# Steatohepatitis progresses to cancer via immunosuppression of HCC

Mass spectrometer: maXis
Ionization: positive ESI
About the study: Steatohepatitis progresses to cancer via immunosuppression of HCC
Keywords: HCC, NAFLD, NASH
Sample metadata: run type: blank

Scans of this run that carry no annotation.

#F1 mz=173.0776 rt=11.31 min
[
173.078,999
151.947,154
131.065,124
133.925,124
115.965,111
128.106,102
128.985,90
154.966,60
]

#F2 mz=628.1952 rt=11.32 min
[
223.062,999
371.098,927
355.066,844
356.070,645
299.062,607
445.120,434
297.083,413
372.099,408
285.013,359
225.040,343
359.026,325
373.090,300
224.064,287
207.033,245
298.082,194
300.065,188
625.407,173
341.023,157
226.047,152
283.035,145
241.075,137
239.103,132
]

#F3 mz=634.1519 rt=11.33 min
[
634.152,999
373.103,110
357.069,105
374.103,98
283.043,77
356.073,77
225.040,74
372.090,71
301.056,68
361.030,60
300.065,50
226.043,48
491.717,47
224.061,45
448.131,43
632.507,42
287.002,41
288.004,41
431.081,41
603.572,40
371.101,38
228.041,35
]

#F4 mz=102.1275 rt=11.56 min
[
101.072,999
102.127,250
101.544,142
101.160,104
]

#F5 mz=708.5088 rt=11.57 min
[
708.511,999
607.392,538
495.276,487
663.458,422
551.329,371
664.460,268
439.203,219
608.400,190
552.325,178
383.142,157
706.755,152
537.499,144
706.155,136
706.563,131
440.211,118
551.260,106
370.305,103
439.117,95
495.896,93
665.468,93
271.022,90
579.965,90
]

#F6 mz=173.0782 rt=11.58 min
[
173.077,999
132.096,94
151.944,90
133.930,79
]

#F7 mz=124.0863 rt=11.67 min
[
124.086,999
124.040,267
123.092,113
123.055,84
123.966,16
124.149,8
]

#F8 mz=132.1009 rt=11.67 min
[
132.100,999
111.021,262
86.098,259
98.006,121
109.020,113
92.952,98
100.012,87
112.016,82
88.006,70
121.960,56
]

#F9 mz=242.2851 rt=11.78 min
[
242.285,999
203.969,166
225.900,130
114.988,112
199.222,108
178.921,95
184.885,95
194.027,63
]

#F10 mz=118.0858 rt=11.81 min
[
118.086,999
94.945,43
]

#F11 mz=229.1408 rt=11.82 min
[
229.140,999
201.975,152
211.122,130
115.963,89
176.120,89
129.972,63
186.942,52
]

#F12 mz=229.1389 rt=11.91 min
[
163.964,999
189.114,537
145.953,395
117.959,252
186.982,210
148.084,176
204.963,176
189.980,143
200.969,134
190.900,126
168.081,118
121.864,101
140.847,92
]

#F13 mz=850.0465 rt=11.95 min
[
808.012,999
850.054,706
184.074,327
808.988,186
209.056,182
675.984,171
511.506,156
847.580,152
564.967,145
649.474,141
744.654,137
825.053,137
298.891,134
167.977,126
239.106,126
848.463,126
406.298,119
845.952,119
299.926,115
373.101,115
283.004,111
787.087,111
]

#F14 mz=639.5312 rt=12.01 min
[
639.532,999
198.162,100
385.743,95
636.426,95
435.384,89
158.021,87
527.477,84
637.409,79
119.084,76
637.517,76
133.105,73
357.276,73
473.093,73
330.255,70
637.454,68
283.261,65
335.286,65
341.184,65
371.848,65
495.700,62
637.175,62
478.501,60
]

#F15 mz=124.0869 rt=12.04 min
[
124.086,999
123.093,264
124.040,163
123.059,19
]

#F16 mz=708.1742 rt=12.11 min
[
708.174,999
706.483,247
706.144,128
356.065,97
358.072,82
299.059,78
373.101,78
357.073,75
371.102,69
355.070,62
429.087,57
359.033,54
447.116,53
267.999,51
224.065,50
300.059,50
315.261,47
227.034,43
655.041,42
430.086,41
663.461,41
266.989,40
]

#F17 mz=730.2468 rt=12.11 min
[
727.975,999
727.478,971
184.073,705
728.480,284
194.998,260
313.271,246
685.411,227
727.410,208
686.440,204
240.067,199
727.626,189
391.241,185
704.987,185
591.554,180
685.437,180
87.046,175
424.291,175
591.419,170
429.092,166
211.192,161
339.289,156
698.382,151
]

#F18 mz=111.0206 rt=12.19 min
[
88.004,999
97.011,991
106.014,959
100.016,666
109.020,642
92.006,555
98.013,373
79.000,293
101.015,277
101.992,277
88.024,230
107.009,198
108.936,190
88.040,103
]

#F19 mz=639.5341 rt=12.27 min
[
639.531,999
213.987,102
637.520,86
174.072,74
310.304,57
335.296,56
473.983,54
157.119,50
355.019,47
531.204,47
544.649,47
467.785,45
325.002,43
579.338,43
614.970,43
300.947,41
424.732,41
457.807,41
637.354,39
166.093,38
330.247,38
551.464,38
]

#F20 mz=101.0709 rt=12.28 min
[
101.071,999
89.004,257
]

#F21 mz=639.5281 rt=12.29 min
[
639.530,999
97.072,47
637.195,40
637.429,36
592.673,35
637.516,34
80.949,31
285.300,30
636.451,30
162.905,28
259.246,28
637.579,28
184.893,25
493.315,25
99.082,24
230.932,24
637.143,24
312.996,23
348.789,23
540.511,23
565.571,23
153.090,20
]

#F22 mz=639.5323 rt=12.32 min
[
639.535,999
636.941,91
637.442,88
637.542,62
324.909,58
209.063,56
558.400,49
575.788,49
384.242,46
284.813,44
477.045,44
545.701,44
636.417,44
85.100,42
299.316,42
538.362,42
223.070,40
381.041,40
291.235,39
637.916,39
271.113,37
261.256,35
]

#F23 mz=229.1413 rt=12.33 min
[
229.139,999
163.962,127
186.980,82
146.983,74
188.982,63
186.948,59
227.126,55
187.076,51
213.117,51
190.098,49
204.969,49
210.140,49
210.876,45
90.976,41
186.878,41
151.150,39
190.894,39
184.889,31
]

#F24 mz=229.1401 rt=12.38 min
[
229.139,999
119.969,96
165.965,62
188.989,62
142.972,57
118.949,53
90.978,51
186.976,51
139.112,44
189.115,39
]

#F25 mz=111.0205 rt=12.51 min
[
97.008,999
100.011,951
88.006,927
84.001,385
99.000,349
106.018,313
109.018,277
98.006,265
108.932,180
108.871,132
]

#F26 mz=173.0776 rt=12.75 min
[
173.078,999
130.063,127
131.080,85
100.110,78
98.894,42
]

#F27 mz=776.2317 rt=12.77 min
[
355.068,999
371.102,928
299.060,679
281.052,535
445.116,509
184.070,359
225.043,347
357.062,321
359.031,300
356.069,290
372.101,268
285.006,208
223.063,204
773.515,202
446.117,192
503.103,192
297.081,182
776.236,163
282.051,157
430.087,157
286.019,153
429.080,147
]

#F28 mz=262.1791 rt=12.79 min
[
262.177,999
164.105,155
216.891,141
206.118,137
122.952,133
230.847,128
244.110,128
237.967,124
90.973,106
233.896,102
258.881,84
257.895,71
]

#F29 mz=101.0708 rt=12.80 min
[
101.071,999
89.002,87
79.080,17
]

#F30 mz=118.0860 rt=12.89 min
[
118.086,999
93.944,91
]

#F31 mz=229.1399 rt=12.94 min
[
229.140,999
186.979,150
163.963,125
184.888,85
145.952,61
126.053,52
182.897,44
187.979,39
129.968,35
210.078,35
142.991,29
164.963,29
189.110,29
202.099,24
225.938,24
]

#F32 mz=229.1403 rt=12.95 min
[
229.139,999
163.963,144
184.886,124
168.034,101
145.949,99
90.984,64
118.968,58
162.994,52
91.981,50
158.960,50
142.989,49
90.970,45
114.980,45
189.089,45
189.110,45
211.124,45
139.870,41
80.945,37
147.940,35
172.055,35
]

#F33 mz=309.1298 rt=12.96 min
[
309.131,999
266.051,113
133.088,98
267.159,81
219.100,72
80.948,69
235.044,69
307.177,66
307.227,64
140.907,61
139.058,58
234.860,52
212.082,40
269.136,38
]

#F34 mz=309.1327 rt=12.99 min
[
307.177,999
80.946,695
268.307,463
107.963,391
123.040,362
267.938,362
113.060,347
213.880,347
254.869,347
195.121,304
177.083,246
208.227,203
282.843,159
]

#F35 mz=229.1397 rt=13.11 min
[
229.138,999
119.972,72
154.133,56
80.949,48
107.966,45
171.094,45
184.887,43
150.058,41
211.126,35
142.993,33
]

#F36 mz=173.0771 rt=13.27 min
[
173.077,999
130.061,180
150.010,148
156.057,100
156.096,84
158.085,84
133.928,39
]

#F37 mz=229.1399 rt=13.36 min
[
229.140,999
119.979,145
148.088,141
184.888,114
186.987,82
187.114,73
188.088,65
145.954,57
129.966,55
185.885,45
142.991,39
211.120,27
120.972,22
]

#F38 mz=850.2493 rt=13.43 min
[
355.069,999
371.101,757
299.064,376
356.073,360
445.121,311
285.007,303
281.049,295
223.061,258
429.090,233
850.247,232
359.026,211
300.062,183
357.065,175
225.041,166
430.086,148
149.042,136
373.099,128
373.084,115
297.071,114
266.996,111
807.996,98
207.031,93
]

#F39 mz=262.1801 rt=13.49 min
[
262.180,999
237.996,117
128.060,107
220.060,107
179.100,104
230.130,80
221.149,77
201.992,74
172.992,63
210.881,53
178.983,47
]

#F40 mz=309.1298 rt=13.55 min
[
309.125,999
125.019,156
307.151,143
226.969,134
243.939,134
82.944,98
140.901,94
288.320,94
191.900,89
195.094,85
307.186,80
261.143,71
179.061,67
271.961,67
80.945,54
306.960,54
]

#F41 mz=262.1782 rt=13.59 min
[
200.860,999
102.058,699
80.952,574
218.886,549
221.093,549
180.872,524
204.054,524
258.263,450
117.051,350
128.063,350
159.853,350
220.102,350
]

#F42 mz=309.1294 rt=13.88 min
[
309.131,999
288.105,150
307.202,130
82.945,122
155.066,118
168.041,118
202.120,114
90.978,110
280.116,94
142.903,87
238.144,87
135.000,83
140.900,83
80.944,79
307.156,55
244.167,43
]

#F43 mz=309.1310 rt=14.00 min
[
309.130,999
80.948,140
267.177,133
250.173,127
140.905,116
170.964,106
158.956,86
215.953,79
307.136,72
182.918,68
90.977,55
307.208,55
]

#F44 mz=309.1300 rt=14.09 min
[
309.131,999
145.021,211
90.979,159
307.150,155
241.070,146
140.066,116
163.002,108
210.992,103
252.137,99
289.178,99
138.909,86
136.006,82
242.050,69
168.941,52
]

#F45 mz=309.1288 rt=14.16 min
[
309.130,999
140.902,110
240.996,108
184.893,96
82.945,86
187.010,83
262.837,83
135.000,66
226.949,56
110.104,52
267.053,52
174.057,47
90.977,44
240.907,44
80.947,42
249.105,42
307.222,42
176.063,39
128.871,34
]

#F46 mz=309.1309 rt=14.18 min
[
309.134,999
268.992,143
80.024,125
80.946,125
222.030,125
307.271,121
307.187,116
184.883,107
240.129,103
82.943,85
240.000,85
307.141,81
241.105,72
251.059,72
85.100,54
]

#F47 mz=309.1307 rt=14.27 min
[
309.131,999
82.948,158
80.948,137
307.170,121
166.087,107
179.176,107
307.098,84
307.250,84
175.030,80
172.977,74
124.085,54
219.063,54
268.303,54
230.219,47
]

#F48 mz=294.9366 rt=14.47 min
[
226.951,999
90.977,565
293.181,263
293.138,228
158.962,195
221.117,107
250.003,107
235.239,96
168.034,92
214.215,75
80.948,68
170.040,68
254.136,68
157.079,60
158.927,60
227.911,57
126.090,50
164.069,50
]

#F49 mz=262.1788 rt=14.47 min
[
262.176,999
189.087,146
192.943,81
179.107,73
193.043,70
199.094,70
244.119,70
123.044,67
191.092,65
219.121,56
206.865,48
]

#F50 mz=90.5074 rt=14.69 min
[
88.005,999
87.005,286
79.001,143
78.001,92
89.003,76
79.998,51
84.000,28
87.042,27
79.021,20
]

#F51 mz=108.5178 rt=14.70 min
[
87.004,999
96.010,784
98.014,374
86.007,318
82.997,215
78.000,181
97.008,122
84.000,111
99.013,107
106.018,100
98.945,96
88.998,81
88.006,78
80.931,74
99.944,74
89.952,59
]

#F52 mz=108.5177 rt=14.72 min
[
87.005,999
96.009,440
78.001,245
98.015,179
88.006,71
82.997,70
102.950,47
86.009,44
99.949,41
105.018,34
100.026,28
]

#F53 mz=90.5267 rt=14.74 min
[
87.005,999
78.000,219
88.005,211
79.001,54
83.998,47
88.026,41
82.998,33
79.019,32
89.000,27
]

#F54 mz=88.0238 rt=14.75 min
[
86.008,999
77.999,590
81.936,125
]

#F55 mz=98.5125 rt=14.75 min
[
87.004,999
96.010,594
97.010,336
77.999,194
95.012,133
88.004,92
86.008,89
82.998,50
86.974,46
86.930,43
90.947,42
87.977,33
88.064,30
88.079,30
74.939,29
89.931,26
93.001,26
]

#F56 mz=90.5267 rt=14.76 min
[
87.005,999
78.000,144
88.005,119
88.023,48
82.997,36
]

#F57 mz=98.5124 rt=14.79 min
[
87.005,999
96.010,768
78.001,188
97.009,145
86.007,125
95.012,87
88.004,75
82.996,46
90.948,30
77.943,24
88.025,22
90.080,22
79.020,20
]

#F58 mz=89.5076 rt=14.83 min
[
87.005,999
78.000,149
86.007,66
82.997,23
]

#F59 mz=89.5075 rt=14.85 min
[
87.005,999
78.000,125
86.008,49
82.997,28
77.002,23
]

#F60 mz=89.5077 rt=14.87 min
[
87.005,999
78.000,148
86.007,105
]
